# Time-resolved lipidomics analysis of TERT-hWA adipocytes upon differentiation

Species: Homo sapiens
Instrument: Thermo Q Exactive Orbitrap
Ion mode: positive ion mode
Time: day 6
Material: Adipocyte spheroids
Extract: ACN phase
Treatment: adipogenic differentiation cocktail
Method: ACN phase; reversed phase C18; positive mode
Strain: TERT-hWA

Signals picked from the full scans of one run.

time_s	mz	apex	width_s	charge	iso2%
719	698.7925	4.3e4	129	-	-
719	309.2838	4.2e4	48	-	-
719	402.8249	3.8e4	21	-	-
721	712.2350	1.3e5	13	1	-
721	494.8303	7.4e4	274	-	-
721	582.8633	3.3e4	21	-	-
724	728.5599	8.7e4	21	-	-
724	838.6330	6.0e4	56	-	-
724	766.5762	4.6e4	35	-	-
724	406.3296	4.3e4	75	-	-
724	635.8801	4.1e4	27	-	-
724	468.8157	4.0e4	78	-	-
724	803.5443	3.7e4	16	-	-
727	770.6066	7.0e4	48	-	-
727	708.8206	5.4e4	268	-	-
727	381.1890	4.2e4	57	-	-
727	687.4432	3.9e4	19	-	-
727	281.1365	3.7e4	45	-	-
727	421.8892	3.4e4	35	-	-
729	770.5697	4.9e4	16	-	-
729	406.2442	4.0e4	38	-	-
732	778.5754	1.2e5	16	-	-
732	774.5442	1.2e5	16	-	-
732	796.5250	7.0e4	11	-	-
732	474.4890	6.7e4	19	-	-
732	724.5262	5.1e4	11	-	-
732	408.3109	3.9e4	61	-	-
735	724.4901	1.0e5	11	-	-
735	717.3878	6.9e4	11	-	-
735	373.1396	4.7e4	241	-	-
735	336.2384	3.8e4	70	-	-
737	536.8038	4.2e4	35	-	-
740	641.5128	1.1e5	16	-	-
740	636.5575	8.5e4	14	-	-
740	772.6220	5.6e4	38	-	-
740	468.8907	4.5e4	54	-	-
740	541.4514	4.3e4	75	-	-
740	804.1375	3.8e4	11	-	-
740	444.2872	3.4e4	43	-	-
743	332.0059	3.8e4	24	-	-
743	320.2436	3.8e4	16	-	-
745	718.5755	1.4e5	41	1	-
745	954.7568	3.2e4	27	-	-
748	1032.7738	4.0e4	30	-	-
748	260.1941	3.7e4	59	-	-
751	283.1905	3.5e4	30	-	-
754	770.5700	6.4e4	13	-	-
754	803.5442	4.1e4	27	-	-
754	409.2342	3.5e4	35	-	-
754	408.3111	3.4e4	33	-	-
756	772.5850	4.6e4	11	-	-
756	295.1157	4.1e4	67	-	-
756	335.1749	3.7e4	40	-	-
762	551.5523	5.4e4	11	-	-
762	293.1362	3.2e4	62	-	-
765	720.5906	1.1e5	54	1	-
765	316.1756	3.9e4	49	-	-
765	328.2484	3.9e4	30	-	-
767	610.5410	8.7e4	16	-	-
767	390.2491	4.0e4	123	-	-
770	754.5767	6.0e4	19	-	-
770	367.1734	4.6e4	59	-	-
770	796.6215	4.0e4	30	-	-
770	297.1686	3.9e4	19	-	-
773	768.5523	6.9e4	13	-	-
773	840.6487	4.0e4	16	-	-
773	450.3217	3.4e4	51	-	-
775	820.7794	4.1e4	70	-	-
778	488.5042	6.9e4	24	-	-
783	810.5996	1.1e5	46	1	-
783	283.1755	4.0e4	32	-	-
786	943.7374	1.0e5	24	1	-
786	590.5518	7.6e4	13	-	-
786	253.2162	4.5e4	110	-	-
786	384.3476	4.2e4	67	-	-
786	344.0349	3.8e4	35	-	-
786	682.4881	3.7e4	21	-	-
786	255.1211	3.5e4	67	-	-
789	419.3521	1.2e5	13	-	-
789	780.5908	6.7e4	11	-	-
789	759.6386	5.8e4	24	-	-
789	409.2722	5.2e4	356	-	-
789	326.2541	4.4e4	40	-	-
789	344.2069	3.7e4	27	-	-
791	785.6538	9.5e4	64	1	-
791	630.8055	4.9e4	236	-	-
791	273.1389	4.5e4	32	-	-
791	330.1702	4.4e4	128	-	-
794	399.2505	4.4e4	97	-	-
799	305.2454	4.0e4	32	-	-
799	373.0697	3.6e4	24	-	-
802	776.8070	4.3e4	29	-	-
802	309.2837	3.7e4	67	-	-
802	375.0668	3.6e4	97	-	-
802	295.9427	3.5e4	21	-	-
805	799.6696	5.8e4	51	-	-
805	427.2457	3.7e4	21	-	-
807	639.6597	5.7e4	21	-	-
807	489.8767	3.5e4	24	-	-
810	652.6723	1.4e5	16	1	-
810	596.6096	8.6e4	21	-	-
810	624.6412	5.6e4	19	-	-
810	296.2435	4.3e4	99	-	-
813	582.8632	4.4e4	56	-	-
813	431.2386	4.3e4	113	-	-
813	285.2426	3.9e4	67	-	-
813	344.2068	3.3e4	19	-	-
815	327.3819	3.9e4	217	-	-
815	845.8000	3.7e4	37	-	-
815	480.1582	3.6e4	13	-	-
815	488.9564	3.6e4	29	-	-
815	563.8220	3.4e4	19	-	-
818	730.5750	1.1e5	21	1	-
818	612.5569	9.1e4	19	-	-
818	389.3465	4.2e4	19	-	-
818	954.7567	3.9e4	45	-	-
818	536.8785	3.7e4	32	-	-
821	309.2836	3.9e4	21	-	-
821	393.2875	3.8e4	32	-	-
823	281.1362	4.3e4	75	-	-
826	591.4966	1.0e5	13	-	-
826	350.2177	5.4e4	247	-	-
826	377.3267	4.6e4	129	-	-
826	468.8156	4.2e4	163	-	-
826	273.1389	4.1e4	37	-	-
826	626.2133	4.0e4	21	-	-
829	274.1713	4.3e4	24	-	-
831	286.2744	4.5e4	78	-	-
831	319.2847	4.0e4	32	-	-
831	402.8248	3.9e4	46	-	-
831	384.3475	3.8e4	72	-	-
831	295.9427	3.7e4	13	-	-
831	383.1689	3.7e4	56	-	-
834	326.2542	3.9e4	62	-	-
834	360.2370	3.9e4	29	-	-
834	803.5441	3.8e4	21	-	-
834	427.2462	3.8e4	19	-	-
837	359.2542	5.1e4	239	-	-
837	300.2537	3.8e4	21	-	-
837	427.8472	3.5e4	21	-	-
837	293.2103	3.5e4	24	-	-
839	300.1138	3.8e4	64	-	-
839	470.8125	3.8e4	40	-	-
842	272.9424	3.4e4	51	-	-
842	283.1756	3.1e4	16	-	-
845	316.1755	4.5e4	51	-	-
845	257.0998	4.4e4	110	-	-
847	797.6275	8.4e4	24	1	-
847	792.6720	6.7e4	19	-	-
847	480.1585	4.4e4	24	-	-
847	420.9686	3.8e4	21	-	-
850	513.3718	4.2e4	27	-	-
850	470.2465	3.8e4	21	-	-
853	830.8085	4.6e4	196	-	-
853	276.8788	4.0e4	32	-	-
855	835.6674	4.5e4	40	-	-
855	427.2461	4.4e4	73	-	-
855	255.1212	4.0e4	40	-	-
855	845.8008	3.6e4	16	-	-
858	776.8074	4.0e4	19	-	-
858	536.8036	3.9e4	27	-	-
861	322.2956	4.4e4	38	-	-
861	421.8891	4.1e4	120	-	-
863	258.2068	4.7e4	139	-	-
863	888.7669	3.7e4	16	-	-
863	407.2813	3.4e4	38	-	-
863	803.5447	3.3e4	24	-	-
866	393.2877	3.8e4	19	-	-
866	279.1803	3.7e4	38	-	-
869	328.2484	3.7e4	94	-	-
869	489.8770	3.4e4	27	-	-
872	346.0322	4.4e4	51	-	-
872	344.0350	4.0e4	46	-	-
872	273.1390	3.8e4	16	-	-
874	274.1713	4.2e4	40	-	-
874	311.2208	3.6e4	24	-	-
882	338.2691	4.1e4	19	-	-
882	277.1781	3.7e4	40	-	-
885	389.3465	4.2e4	99	-	-
885	415.1861	4.1e4	56	-	-
885	536.8784	4.0e4	21	-	-
888	320.2435	4.1e4	54	-	-
888	337.1625	4.0e4	51	-	-
888	351.1783	3.7e4	35	-	-
890	628.1942	4.6e4	21	-	-
893	697.8510	4.0e4	22	-	-
893	555.1775	3.5e4	32	-	-
896	536.8037	4.5e4	51	-	-
896	400.8281	4.3e4	115	-	-
898	431.2385	4.2e4	43	-	-
898	273.1390	4.1e4	24	-	-
898	278.1317	4.0e4	80	-	-
901	800.3057	9.2e4	14	1	62
901	640.5884	5.0e4	27	-	-
901	688.2006	3.8e4	48	-	-
904	645.5437	7.6e4	32	-	-
904	694.7197	7.4e4	24	-	-
904	631.5547	5.4e4	16	-	-
904	488.9565	4.1e4	16	-	-
904	406.3298	3.5e4	16	-	-
906	373.0699	3.5e4	43	-	-
909	296.2435	4.2e4	29	-	-
909	276.8787	3.5e4	22	-	-
912	619.5284	9.7e4	16	-	-
915	845.8010	4.2e4	48	-	-
915	604.7910	3.8e4	43	-	-
917	332.0059	4.7e4	78	-	-
917	295.9428	3.6e4	27	-	-
917	375.2144	3.6e4	51	-	-
920	284.1862	3.8e4	70	-	-
920	312.2527	3.8e4	35	-	-
923	381.3412	4.1e4	11	-	-
928	427.8472	4.2e4	99	-	-
931	801.6856	4.8e4	26	-	-
931	377.3267	4.4e4	83	-	-
931	630.8058	3.6e4	37	-	-
933	368.4254	4.5e4	21	-	-
933	495.8345	4.4e4	75	-	-
933	417.3778	4.0e4	51	-	-
936	310.2008	4.1e4	99	-	-
938	562.8181	4.5e4	26	-	-
938	544.8927	3.6e4	19	-	-
941	402.8249	4.3e4	85	-	-
941	384.3474	4.3e4	59	-	-
941	328.2483	4.2e4	42	-	-
941	582.8633	3.8e4	21	-	-
941	708.8205	3.5e4	21	-	-
944	286.2745	4.7e4	91	-	-
944	359.2544	4.7e4	48	-	-
944	845.8003	4.2e4	21	-	-
944	855.8290	4.0e4	35	-	-
944	631.8094	3.6e4	37	-	-
944	888.7668	3.4e4	13	-	-
949	369.2978	3.2e4	32	-	-
952	268.1546	6.1e4	675	-	-
952	393.2878	3.9e4	24	-	-
952	279.1803	3.7e4	16	-	-
952	765.5789	3.7e4	32	-	-
952	337.1625	3.7e4	32	-	-
952	336.2383	3.6e4	24	-	-
954	562.5207	3.9e4	21	-	-
954	399.2003	3.8e4	24	-	-
957	271.0331	6.9e4	871	-	-
957	578.5430	4.1e4	32	-	-
957	330.2640	4.0e4	16	-	-
960	271.2271	4.3e4	155	-	-
960	368.4255	4.2e4	75	-	-
960	563.8223	4.1e4	51	-	-
962	429.3194	4.7e4	182	-	-
962	344.1858	3.6e4	16	-	-
965	338.2691	4.9e4	32	-	-
968	816.7048	1.1e5	61	1	-
968	351.1782	4.3e4	34	-	-
968	286.1652	4.2e4	40	-	-
968	489.8768	4.1e4	30	-	-
968	505.3644	3.4e4	19	-	-
973	480.1585	4.5e4	118	-	-
978	431.2383	5.3e4	72	-	-
978	350.2178	4.3e4	85	-	-
978	311.2207	4.1e4	80	-	-
978	357.2040	4.1e4	35	-	-
978	628.1933	3.6e4	27	-	-
981	462.1472	6.4e4	174	-	-
984	316.2486	3.8e4	24	-	-
987	1042.8034	3.5e4	30	-	-
989	322.2956	4.7e4	104	-	-
989	285.2427	4.4e4	85	-	-
989	538.8006	4.3e4	85	-	-
989	284.1861	4.0e4	88	-	-
992	320.2435	4.7e4	91	-	-
994	647.5596	9.3e4	13	-	-
994	470.8125	4.5e4	21	-	-
994	368.2926	4.2e4	13	-	-
994	765.5783	4.1e4	53	-	-
994	379.2530	3.9e4	59	-	-
994	604.7911	3.9e4	11	-	-
997	276.1195	4.3e4	67	-	-
997	321.2053	4.0e4	21	-	-
997	265.1050	3.7e4	35	-	-
1000	377.3267	5.4e4	88	-	-
1000	300.2538	4.4e4	152	-	-
1000	298.2458	4.0e4	29	-	-
1005	253.2163	4.8e4	187	-	-
1005	285.1691	3.9e4	19	-	-
1008	351.1782	4.1e4	43	-	-
1010	332.9159	5.7e4	763	-	-
1010	274.1713	4.7e4	106	-	-
1010	318.1188	4.0e4	16	-	-
1010	283.1755	3.7e4	45	-	-
1013	309.2837	5.2e4	216	-	-
1013	338.2690	4.3e4	35	-	-
1013	432.9192	3.9e4	24	-	-
1013	283.9733	3.5e4	13	-	-
1016	920.3124	1.1e5	11	1	77
1016	650.6458	4.5e4	11	-	-
1016	448.3504	3.5e4	13	-	-
1021	352.1031	7.2e4	837	-	-
1021	737.5743	6.2e4	11	-	-
1024	761.8244	4.4e4	21	-	-
1024	322.2955	4.2e4	37	-	-
1024	350.2178	3.9e4	43	-	-
1026	322.2228	4.6e4	383	-	-
1026	346.0321	4.0e4	43	-	-
1026	294.2642	3.7e4	32	-	-
1029	1054.2995	1.1e5	11	1	98
1029	273.1390	4.9e4	128	-	-
1032	359.2543	3.5e4	24	-	-
1034	402.8249	5.0e4	133	-	-
1034	336.2384	4.0e4	56	-	-
1034	562.5210	3.8e4	19	-	-
1034	295.1898	3.7e4	29	-	-
1037	344.0350	4.4e4	179	-	-
1037	408.3325	4.3e4	32	-	-
1040	582.8633	3.6e4	30	-	-
1042	312.2527	4.2e4	27	-	-
1042	431.2388	4.1e4	70	-	-
1042	330.2641	3.9e4	37	-	-
1045	688.2007	4.3e4	30	-	-
1045	341.2669	3.7e4	16	-	-
1048	289.1414	4.6e4	19	-	-
1048	279.1209	4.0e4	43	-	-
1048	489.8764	3.9e4	22	-	-
1050	300.1137	4.4e4	46	-	-
1050	328.3214	4.1e4	69	-	-
1050	285.1690	4.0e4	38	-	-
1050	291.1935	3.8e4	16	-	-
1050	267.2320	3.7e4	40	-	-
1053	267.2686	3.7e4	19	-	-
1053	353.1938	3.7e4	22	-	-
1056	381.3412	4.9e4	72	-	-
1056	495.8345	4.5e4	67	-	-
1056	286.2744	4.1e4	16	-	-
1056	507.8600	3.9e4	40	-	-
1059	310.2007	5.0e4	38	-	-
1059	320.2434	4.4e4	33	-	-
1059	538.8002	4.2e4	43	-	-
1059	283.1755	4.0e4	30	-	-
1059	659.5137	3.5e4	32	-	-
1061	305.2522	5.6e4	144	-	-
1061	326.2543	4.7e4	94	-	-
1061	265.1049	4.6e4	109	-	-
1061	351.1783	4.1e4	35	-	-
1061	342.3004	4.0e4	30	-	-
1061	562.5205	4.0e4	22	-	-
1061	253.1050	3.6e4	38	-	-
1064	628.1935	4.5e4	38	-	-
1064	888.7666	3.9e4	27	-	-
1070	625.8499	4.5e4	38	-	-
1072	321.2057	3.8e4	19	-	-
1075	1129.3182	1.2e5	11	1	-
1075	1128.3176	1.0e5	11	-	-
1075	327.3819	4.6e4	62	-	-
1075	276.1194	4.1e4	35	-	-
1075	321.2405	3.8e4	48	-	-
1075	284.2222	3.6e4	27	-	-
1077	613.1840	4.4e4	51	-	-
1077	426.8422	4.0e4	16	-	-
1077	379.2531	3.9e4	56	-	-
1080	393.2880	4.4e4	48	-	-
1080	322.2955	4.1e4	35	-	-
1083	954.7566	5.8e4	24	-	-
1083	368.4254	4.7e4	88	-	-
1083	274.1886	4.5e4	115	-	-
1083	536.8033	4.3e4	59	-	-
1088	400.9034	5.5e4	585	-	-
1088	421.8888	4.5e4	29	-	-
1088	350.2177	4.3e4	56	-	-
1088	582.8633	4.0e4	35	-	-
1091	402.3583	5.7e4	614	-	-
1091	468.8905	5.4e4	456	-	-
1091	830.8087	5.4e4	235	-	-
1091	301.1629	4.1e4	13	-	-
1091	426.2189	3.9e4	29	-	-
1093	479.3940	4.3e4	171	-	-
1093	407.2797	4.0e4	32	-	-
1096	337.1625	4.7e4	144	-	-
1099	480.1585	4.9e4	99	-	-
1099	375.2142	4.2e4	37	-	-
1099	563.8219	4.0e4	27	-	-
1099	286.1653	3.7e4	16	-	-
1099	328.3215	3.7e4	37	-	-
1099	750.5593	3.4e4	32	-	-
1104	328.2484	5.3e4	125	-	-
1104	888.7677	4.6e4	35	-	-
1104	601.4723	3.7e4	19	-	-
1104	341.0936	3.5e4	19	-	-
1107	834.2403	4.5e4	32	-	-
1107	448.3508	4.4e4	45	-	-
1107	703.8674	3.9e4	16	-	-
1109	557.8638	3.6e4	24	-	-
1112	563.3705	4.5e4	42	-	-
1115	604.7904	4.7e4	40	-	-
1117	468.8156	5.3e4	205	-	-
1117	374.3269	4.3e4	45	-	-
1117	368.2921	3.5e4	21	-	-
1120	344.1857	3.8e4	13	-	-
1123	740.6771	5.9e4	11	-	-
1123	320.2435	4.8e4	56	-	-
1123	318.2278	4.6e4	101	-	-
1125	310.2006	5.4e4	151	-	-
